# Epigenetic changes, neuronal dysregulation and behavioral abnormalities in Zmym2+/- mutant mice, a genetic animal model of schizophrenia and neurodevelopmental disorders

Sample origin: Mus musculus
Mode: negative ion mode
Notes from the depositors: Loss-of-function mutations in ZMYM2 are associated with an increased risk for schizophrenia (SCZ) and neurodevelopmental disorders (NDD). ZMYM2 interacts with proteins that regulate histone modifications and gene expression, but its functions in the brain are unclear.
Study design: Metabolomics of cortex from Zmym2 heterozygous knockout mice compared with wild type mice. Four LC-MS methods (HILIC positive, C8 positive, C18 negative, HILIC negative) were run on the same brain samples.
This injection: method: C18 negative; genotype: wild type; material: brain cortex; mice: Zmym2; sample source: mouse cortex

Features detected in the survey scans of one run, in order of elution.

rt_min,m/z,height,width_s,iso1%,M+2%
0.79,243.966,2.0e6,1,-,-
0.79,406.018,1.9e6,1,-,-
0.79,503.091,1.8e6,1,-,-
0.79,281.051,1.8e6,1,-,-
0.79,566.105,1.8e6,1,-,-
0.79,795.183,1.8e6,1,-,-
0.79,333.093,1.5e6,1,-,-
0.79,428.097,1.3e6,1,-,-
0.79,509.050,1.2e6,2,-,-
0.79,414.047,1.1e6,1,-,-
0.79,366.067,1.0e6,2,-,-
0.79,350.072,8.5e5,1,-,-
0.79,236.023,8.3e5,2,-,-
0.79,187.072,7.8e5,1,-,-
0.79,105.019,7.7e5,2,-,-
0.79,346.998,7.3e5,1,-,-
0.79,396.115,7.0e5,1,-,-
0.79,279.053,5.5e5,2,-,-
0.79,343.090,5.3e5,3,-,-
0.79,444.057,4.9e5,1,-,-
0.79,421.992,3.4e5,1,-,-
0.79,560.139,2.9e6,3,22,-
0.79,435.054,2.3e6,1,-,-
0.79,111.020,2.3e6,3,-,-
0.79,463.026,2.0e6,1,-,-
0.79,731.107,1.8e6,1,-,-
0.79,253.050,1.8e6,2,-,-
0.79,380.061,1.6e6,1,-,-
0.79,249.003,1.6e6,2,-,-
0.79,233.047,1.3e6,1,-,-
0.79,239.034,1.2e6,2,-,-
0.79,444.032,1.2e6,2,-,-
0.79,124.988,1.1e6,2,-,-
0.79,170.045,7.7e5,3,-,-
0.79,167.997,7.4e5,6,-,-
0.79,237.988,5.8e5,2,-,-
0.79,617.203,5.8e5,1,-,-
0.79,376.878,3.8e5,1,-,-
0.80,187.041,2.0e6,2,-,-
0.80,482.013,1.9e6,1,-,-
0.80,579.989,1.6e6,2,-,-
0.80,319.960,1.5e6,2,-,-
0.80,644.065,1.4e6,2,-,-
0.80,233.007,1.3e6,2,-,-
0.80,388.065,1.2e6,2,-,-
0.80,290.087,1.2e6,2,-,-
0.80,205.035,9.5e5,3,-,-
0.80,277.037,9.0e5,1,-,-
0.80,302.099,7.2e5,3,-,-
0.80,186.045,6.8e5,1,-,-
0.80,222.991,3.9e5,6,-,-
0.80,401.050,2.8e6,3,-,-
0.80,579.072,2.7e6,2,-,-
0.80,417.937,2.3e6,3,-,-
0.80,504.051,2.3e6,2,-,-
0.80,138.970,2.3e6,3,-,-
0.80,231.032,1.7e6,2,-,-
0.80,71.013,1.7e6,4,-,-
0.80,336.015,1.6e6,2,-,-
0.80,349.054,1.2e6,3,-,-
0.80,538.116,1.1e6,2,-,-
0.80,593.088,9.9e5,2,-,-
0.80,294.028,9.3e5,2,-,-
0.80,382.100,7.0e5,3,-,-
0.80,666.103,6.5e5,2,-,-
0.80,119.035,6.2e5,2,-,-
0.80,593.122,6.1e5,2,-,-
0.80,144.002,5.6e5,2,-,-
0.80,306.005,4.9e5,2,-,-
0.80,173.734,4.1e5,3,-,-
0.80,188.056,2.1e6,3,-,-
0.80,302.051,2.0e6,3,-,-
0.80,533.101,1.8e6,3,-,-
0.80,662.155,1.7e6,3,-,-
0.80,242.981,1.7e6,3,-,-
0.80,417.020,1.7e6,3,-,-
0.80,163.024,1.6e6,3,-,-
0.80,609.869,1.5e6,2,-,-
0.80,112.040,1.4e6,3,-,-
0.80,476.092,1.3e6,3,-,-
0.80,515.914,1.2e6,2,-,-
0.80,602.028,1.1e6,2,-,-
0.80,393.043,1.1e6,3,-,-
0.80,85.029,1.0e6,7,-,-
0.80,492.931,9.6e5,3,-,-
0.80,223.001,9.5e5,3,-,-
0.80,590.905,9.3e5,2,-,-
0.80,507.886,8.0e5,3,-,-
0.80,605.863,7.7e5,3,-,-
0.80,231.062,6.6e5,3,-,-
0.80,426.908,6.2e5,1,-,-
0.80,801.063,5.4e5,2,-,-
0.80,206.960,5.3e5,2,-,-
0.80,423.056,5.3e5,1,-,-
0.80,72.993,4.1e5,3,-,-
0.81,560.077,3.1e6,3,25,-
0.81,208.976,2.9e6,2,-,-
0.81,152.986,2.8e6,3,-,-
0.81,320.062,2.8e6,3,21,-
0.81,241.011,2.5e6,3,-,-
0.81,617.027,2.5e6,2,-,-
0.81,362.050,1.6e6,3,-,-
0.81,273.001,1.4e6,5,-,-
0.81,541.033,1.2e6,3,-,-
0.81,166.965,1.1e6,3,-,-
0.81,294.927,9.2e5,2,-,-
0.81,484.986,9.1e5,2,-,-
0.81,198.991,8.5e5,3,-,-
0.81,499.036,8.5e5,2,-,-
0.81,240.966,8.5e5,3,-,-
0.81,94.981,8.4e5,3,-,-
0.81,240.051,8.0e5,2,-,-
0.81,252.965,7.6e5,2,-,-
0.81,703.840,7.4e5,3,-,-
0.81,230.035,7.2e5,1,-,-
0.81,273.965,6.0e5,4,-,-
0.81,349.841,5.3e5,2,-,-
0.81,218.103,5.1e5,4,-,-
0.81,231.026,2.6e6,3,-,-
0.81,650.928,2.4e6,2,-,-
0.81,236.971,2.4e6,3,-,-
0.81,138.980,2.4e6,3,-,-
0.81,220.976,2.3e6,3,-,-
0.81,447.817,2.1e6,2,-,-
0.81,226.986,2.0e6,3,-,-
0.81,459.030,1.8e6,2,-,-
0.81,586.853,1.8e6,2,-,-
0.81,210.991,1.8e6,4,-,-
0.81,404.059,1.6e6,3,-,-
0.81,129.038,1.5e6,3,-,-
0.81,222.955,1.4e6,3,-,-
0.81,178.940,1.4e6,2,-,-
0.81,178.884,1.4e6,4,-,-
0.81,307.007,1.4e6,3,-,-
0.81,541.787,1.3e6,3,-,-
0.81,639.764,1.3e6,2,-,-
0.81,639.009,1.2e6,3,-,-
0.81,715.004,1.2e6,2,-,-
0.81,779.081,1.1e6,2,-,-
0.81,250.950,1.0e6,2,-,-
0.81,80.963,9.5e5,3,-,-
0.81,748.906,9.3e5,2,-,-
0.81,505.072,8.7e5,2,-,-
0.81,230.991,8.6e5,2,-,-
0.81,134.976,8.4e5,3,-,-
0.81,604.068,7.9e5,2,-,-
0.81,469.059,7.8e5,3,-,-
0.81,248.973,7.7e5,2,-,-
0.81,736.986,7.7e5,3,-,-
0.81,522.941,7.6e5,2,-,-
0.81,212.970,7.5e5,3,-,-
0.81,354.026,7.1e5,4,-,-
0.81,268.960,7.0e5,3,-,-
0.81,286.971,6.9e5,2,-,-
0.81,394.955,6.3e5,2,-,-
0.81,491.057,5.9e5,2,-,-
0.81,475.988,5.8e5,3,-,-
0.81,329.003,5.6e5,3,-,-
0.81,80.965,5.0e5,2,-,-
0.81,533.066,5.0e5,2,-,-
0.81,501.041,3.9e5,2,-,-
0.82,150.970,3.0e6,3,-,-
0.82,226.012,2.7e6,3,-,-
0.82,424.965,2.4e6,3,-,-
0.82,473.080,1.8e6,2,-,-
0.82,178.965,1.6e6,3,-,-
0.82,445.016,1.4e6,2,-,-
0.82,801.817,1.3e6,2,-,-
0.82,162.970,1.1e6,3,-,-
0.82,526.823,1.0e6,3,-,-
0.82,608.834,1.0e6,2,-,-
0.82,688.877,9.6e5,3,-,-
0.82,243.027,9.3e5,3,-,-
0.82,154.975,8.9e5,5,-,-
0.82,428.856,8.7e5,3,-,-
0.82,530.067,8.3e5,2,-,-
0.82,344.038,8.1e5,3,-,-
0.82,261.037,7.9e5,3,-,-
0.82,431.036,7.6e5,3,-,-
0.82,786.852,7.5e5,1,-,-
0.82,544.923,7.3e5,3,-,-
0.82,168.981,7.2e5,2,-,-
0.82,587.016,7.1e5,2,-,-
0.82,164.986,7.1e5,2,-,-
0.82,231.015,6.6e5,3,-,-
0.82,92.227,5.6e5,4,-,-
0.82,357.992,5.4e5,4,-,-
0.82,164.071,5.1e5,3,-,-
0.82,369.994,5.0e5,2,-,-
0.82,496.001,4.6e5,2,-,-
0.82,238.986,4.5e5,3,-,-
0.82,414.858,4.1e5,3,-,-
0.82,75.329,3.9e5,2,-,-
0.82,475.096,3.9e5,2,-,-
0.82,146.975,3.9e5,1,-,-
0.82,436.966,3.7e5,2,-,-
0.82,124.971,3.4e5,4,-,-
0.82,172.991,2.8e6,3,-,-
0.82,443.811,1.9e6,3,-,-
0.82,510.858,1.5e6,3,-,-
